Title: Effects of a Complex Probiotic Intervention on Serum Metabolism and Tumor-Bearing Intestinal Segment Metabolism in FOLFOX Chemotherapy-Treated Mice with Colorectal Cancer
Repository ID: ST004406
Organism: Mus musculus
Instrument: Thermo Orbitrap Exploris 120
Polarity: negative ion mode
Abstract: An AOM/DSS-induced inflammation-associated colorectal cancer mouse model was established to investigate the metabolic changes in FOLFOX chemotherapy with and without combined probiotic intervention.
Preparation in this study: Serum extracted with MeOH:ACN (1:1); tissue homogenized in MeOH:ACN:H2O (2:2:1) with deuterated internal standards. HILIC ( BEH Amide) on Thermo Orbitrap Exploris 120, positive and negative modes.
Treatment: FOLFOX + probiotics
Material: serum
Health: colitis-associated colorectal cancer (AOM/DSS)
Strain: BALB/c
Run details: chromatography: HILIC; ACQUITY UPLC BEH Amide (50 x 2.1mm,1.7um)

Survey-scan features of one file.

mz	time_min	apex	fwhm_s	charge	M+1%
469.884	5.15	7.5e4	25	1	35
334.896	5.15	3.9e4	31	-	-
220.082	5.15	2.5e4	33	-	-
374.895	5.15	2.1e4	33	-	-
89.024	5.16	8.9e5	45	1	4
141.016	5.16	7.3e5	15	-	-
88.988	5.16	3.9e5	7	-	-
166.983	5.16	1.4e5	45	-	-
237.870	5.16	1.4e5	21	-	-
232.978	5.16	1.3e5	38	-	-
234.871	5.16	1.3e5	22	-	-
124.040	5.16	1.2e5	41	-	-
82.954	5.16	1.0e5	11	-	-
102.056	5.16	6.9e4	45	-	-
88.040	5.16	6.9e4	45	-	-
233.923	5.16	5.7e4	46	-	-
174.946	5.16	5.5e4	30	-	-
111.020	5.16	5.4e4	45	-	-
87.008	5.16	4.4e4	21	-	-
362.895	5.16	3.9e4	12	-	-
266.908	5.16	3.3e4	11	-	-
292.945	5.16	3.0e4	21	-	-
75.008	5.16	3.0e4	25	-	-
159.893	5.16	3.0e4	16	-	-
316.925	5.16	2.8e4	32	-	-
135.045	5.16	2.8e4	19	-	-
99.008	5.16	2.5e4	46	-	-
156.001	5.16	2.4e4	36	-	-
172.957	5.17	8.8e5	53	-	-
116.928	5.17	7.1e5	9	-	-
273.882	5.17	6.4e5	18	-	-
192.911	5.17	4.4e5	16	-	-
314.929	5.17	3.7e5	36	-	-
240.870	5.17	2.1e5	24	-	-
284.919	5.17	1.6e5	19	1	22
238.869	5.17	1.4e5	22	-	-
176.894	5.17	1.4e5	14	-	-
392.907	5.17	1.1e5	34	-	-
173.957	5.17	1.0e5	50	-	-
94.980	5.17	1.0e5	58	-	-
117.928	5.17	9.0e4	9	-	-
310.901	5.17	9.0e4	27	1	21
310.854	5.17	8.4e4	15	-	-
154.947	5.17	8.0e4	53	-	-
309.855	5.17	7.2e4	17	-	-
174.954	5.17	6.5e4	52	-	-
370.868	5.17	5.2e4	18	-	-
126.905	5.17	4.9e4	48	-	-
210.931	5.17	4.7e4	35	-	-
234.921	5.17	4.4e4	44	-	-
234.913	5.17	4.2e4	27	-	-
114.934	5.17	4.1e4	17	-	-
308.854	5.17	4.1e4	15	-	-
162.893	5.17	3.8e4	23	-	-
275.879	5.17	3.7e4	19	-	-
136.991	5.17	2.9e4	39	-	-
371.973	5.17	2.9e4	12	-	-
193.910	5.17	2.7e4	12	-	-
317.847	5.17	2.6e4	11	-	-
118.927	5.17	2.2e4	22	-	-
110.024	5.17	2.1e4	47	-	-
410.826	5.17	2.0e4	9	-	-
330.901	5.17	2.0e4	9	-	-
195.905	5.19	1.3e6	17	1	8
350.859	5.19	6.2e5	16	1	26
236.952	5.19	4.3e5	41	-	-
196.903	5.19	4.0e5	18	-	-
232.924	5.19	3.5e5	51	-	-
274.879	5.19	2.7e5	19	-	-
270.888	5.19	1.5e5	20	-	-
227.004	5.19	1.0e5	39	-	-
312.856	5.19	9.5e4	17	-	-
239.871	5.19	8.6e4	23	-	-
242.872	5.19	7.3e4	28	-	-
306.856	5.19	6.1e4	20	-	-
444.903	5.19	4.5e4	17	-	-
84.951	5.19	3.9e4	21	-	-
316.846	5.19	3.6e4	19	-	-
348.865	5.19	3.6e4	16	-	-
293.890	5.19	3.1e4	23	-	-
177.895	5.19	2.8e4	11	-	-
156.894	5.19	2.0e4	21	-	-
208.934	5.20	1.2e5	37	-	-
236.870	5.20	8.0e4	22	-	-
194.893	5.20	6.2e4	16	-	-
388.831	5.20	5.2e4	13	-	-
384.833	5.20	4.7e4	14	-	-
311.855	5.20	4.6e4	15	-	-
392.834	5.20	3.4e4	10	-	-
315.848	5.20	3.3e4	20	-	-
160.892	5.20	2.5e4	21	-	-
396.864	5.20	2.4e4	20	-	-
320.849	5.20	2.0e4	23	-	-
292.890	5.21	1.4e5	24	-	-
428.837	5.21	1.4e5	13	1	29
390.832	5.21	8.1e4	11	-	-
318.847	5.21	5.2e4	16	-	-
256.960	5.21	4.5e4	29	-	-
314.857	5.21	3.8e4	19	-	-
389.832	5.21	3.3e4	16	-	-
177.902	5.21	3.3e4	12	-	-
304.927	5.21	3.1e4	28	-	-
506.814	5.21	2.9e4	17	-	-
332.848	5.21	2.6e4	19	-	-
272.863	5.21	2.3e4	13	-	-
288.908	5.21	2.0e4	26	-	-
338.895	5.23	2.4e4	37	-	-
348.934	5.23	2.4e4	24	-	-
294.888	5.23	2.1e4	28	-	-
387.832	5.24	4.6e4	14	-	-
256.919	5.24	4.2e4	41	-	-
194.890	5.24	2.5e4	7	-	-
272.902	5.24	2.2e4	16	-	-
414.873	5.24	2.0e4	14	-	-
336.898	5.25	1.5e5	39	-	-
286.911	5.25	3.2e4	29	-	-
386.831	5.25	3.0e4	12	-	-
238.949	5.25	2.1e4	29	-	-
335.901	5.27	4.1e4	35	-	-
337.897	5.28	3.6e4	34	-	-
360.933	5.28	2.6e4	41	-	-
344.957	5.32	2.1e4	29	-	-
434.874	5.35	3.5e4	35	-	-
418.901	5.36	6.6e4	38	1	29
254.960	5.36	3.8e4	36	-	-
516.877	5.36	2.5e4	31	-	-
417.904	5.39	2.2e4	37	-	-
254.881	5.43	2.4e4	36	-	-
522.885	5.47	2.2e4	33	-	-
89.024	5.49	1.9e5	8	-	-
538.860	5.51	2.6e4	32	1	41
440.884	5.54	2.3e4	27	-	-
252.884	5.54	2.2e4	37	-	-
94.980	5.65	1.9e5	9	-	-
89.024	5.70	1.7e5	7	-	-
116.928	5.79	1.2e5	7	-	-
116.928	5.96	4.2e5	6	-	-
119.017	5.96	3.6e5	6	-	-
